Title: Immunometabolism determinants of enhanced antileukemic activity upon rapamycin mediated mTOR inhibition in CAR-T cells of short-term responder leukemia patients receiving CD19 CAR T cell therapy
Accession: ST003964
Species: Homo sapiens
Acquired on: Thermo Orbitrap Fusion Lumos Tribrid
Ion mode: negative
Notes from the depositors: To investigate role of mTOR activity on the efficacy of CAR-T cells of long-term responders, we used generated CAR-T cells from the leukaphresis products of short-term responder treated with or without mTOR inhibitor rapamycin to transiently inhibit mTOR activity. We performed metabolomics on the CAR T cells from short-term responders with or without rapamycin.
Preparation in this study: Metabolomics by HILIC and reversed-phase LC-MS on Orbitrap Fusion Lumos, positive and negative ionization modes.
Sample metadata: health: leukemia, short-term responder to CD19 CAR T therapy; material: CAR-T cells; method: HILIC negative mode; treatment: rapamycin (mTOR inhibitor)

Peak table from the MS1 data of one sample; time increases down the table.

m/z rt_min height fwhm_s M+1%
129.0557 13.45 1.7e5 8 -
178.9602 13.45 1.0e5 21 14
254.9486 13.45 9.2e4 22 -
203.0231 13.46 3.3e5 22 -
260.9632 13.46 1.7e5 21 15
258.9265 13.46 5.1e4 18 -
220.9708 13.46 4.4e4 23 -
173.9575 13.48 1.0e5 117 -
359.0149 13.48 9.2e4 38 23
298.9192 13.48 5.3e4 22 -
342.9665 13.49 5.1e4 23 26
238.9813 13.49 1.9e5 21 -
236.9923 13.49 1.8e5 26 17
283.0286 13.49 1.6e5 28 -
130.9573 13.49 5.7e4 105 -
235.9536 13.49 5.5e4 42 -
94.9806 13.51 2.3e5 5 -
336.9500 13.53 6.7e4 26 -
132.8679 13.56 2.5e5 5 -
131.0350 13.56 1.3e5 22 -
410.9541 13.56 4.3e4 29 -
94.9807 13.58 2.1e5 4 -
129.0557 13.60 1.8e5 5 -
101.0244 13.61 1.9e5 8 -
85.0044 13.62 3.5e5 5 -
215.9600 13.62 3.4e5 88 5
184.0102 13.62 1.3e5 15 -
96.9761 13.65 1.1e5 3 -
132.8679 13.66 2.2e5 5 -
94.9807 13.67 2.0e5 7 -
237.8712 13.69 7.1e4 75 -
96.9762 13.71 1.3e5 6 -
101.0244 13.73 1.8e5 9 -
238.8701 13.73 8.4e4 72 -
85.0044 13.76 2.6e5 21 -
132.8679 13.76 2.3e5 4 -
87.0088 13.77 2.0e5 8 -
132.8679 13.78 2.3e5 4 -
94.9807 13.79 1.9e5 6 -
87.0088 13.81 1.9e5 3 -
